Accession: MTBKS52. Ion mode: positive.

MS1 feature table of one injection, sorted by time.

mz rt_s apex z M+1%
532.341 817 3.0e1 - -
270.601 817 2.8e1 - -
145.952 817 1.8e1 - -
511.223 817 6.8e1 - -
509.282 817 5.9e1 - -
512.218 817 3.6e1 - -
918.509 817 3.1e1 - -
140.999 817 2.5e1 - -
184.984 818 4.2e1 - -
536.184 818 3.5e1 - -
639.109 818 2.7e1 - -
1019.457 818 2.3e1 - -
271.090 818 5.4e1 - -
291.614 818 3.6e1 - -
545.177 818 1.7e1 - -
141.981 819 4.4e1 - -
917.499 819 7.5e1 - -
223.979 820 2.1e1 - -
534.278 821 3.6e1 - -
113.014 821 2.6e1 - -
685.123 821 1.9e1 - -
165.985 821 1.8e1 - -
100.012 821 1.6e1 - -
617.411 821 1.8e1 - -
541.186 822 5.6e1 - -
143.962 822 4.1e1 - -
457.229 823 3.4e1 - -
141.957 823 2.1e1 - -
338.275 823 3.4e1 - -
155.008 823 1.8e1 - -
277.216 824 7.9e1 - -
263.238 824 5.8e1 - -
491.163 824 3.3e1 - -
101.070 824 2.6e1 - -
335.130 824 2.1e1 - -
333.140 825 4.6e1 - -
834.602 825 2.3e1 - -
112.517 826 3.3e1 - -
556.436 826 2.6e1 - -
142.992 826 2.0e1 - -
482.319 826 3.3e1 - -
158.963 826 2.4e1 - -
607.245 827 4.2e1 - -
493.155 827 1.8e1 - -
376.317 827 1.8e1 - -
491.172 828 3.4e1 - -
545.381 829 5.3e1 - -
526.398 829 3.5e1 - -
546.363 829 3.0e1 - -
747.416 829 2.7e1 - -
742.457 829 2.4e1 - -
184.988 829 5.6e1 - -
182.965 830 3.2e1 - -
473.342 830 2.7e1 - -
241.886 830 1.9e1 - -
599.402 830 1.8e1 - -
263.236 831 6.2e1 1 20
496.411 831 2.7e1 - -
244.889 831 1.6e1 - -
243.887 832 3.7e1 - -
115.965 832 3.2e1 - -
341.363 832 2.6e1 - -
184.985 833 6.7e1 - -
408.361 833 4.5e1 - -
364.335 833 3.5e1 - -
491.165 833 3.3e1 - -
453.390 833 1.6e1 - -
408.366 834 4.4e1 - -
145.953 834 2.2e1 - -
363.309 834 2.2e1 - -
385.290 834 2.3e1 - -
435.248 834 2.2e1 - -
143.960 836 5.7e1 - -
186.977 836 3.1e1 - -
142.994 836 1.8e1 - -
100.508 837 6.7e1 - -
165.987 837 2.2e1 - -
241.879 838 1.8e1 - -
570.456 838 1.9e1 - -
145.953 839 3.2e1 - -
113.017 840 3.0e1 - -
713.481 840 1.7e1 - -
113.962 840 1.6e1 - -
649.392 841 1.8e1 - -
617.410 841 5.6e1 - -
615.404 841 3.7e1 - -
618.400 841 2.7e1 - -
834.610 841 2.0e1 - -
352.322 842 5.1e1 - -
633.406 842 5.0e1 - -
600.415 842 4.3e1 - -
223.989 842 2.3e1 - -
599.397 842 7.3e1 - -
143.957 842 5.0e1 - -
140.996 842 4.6e1 - -
457.232 842 2.1e1 - -
101.069 842 1.8e1 - -
110.016 843 1.7e1 - -
550.385 843 2.7e1 - -
112.515 844 3.3e1 - -
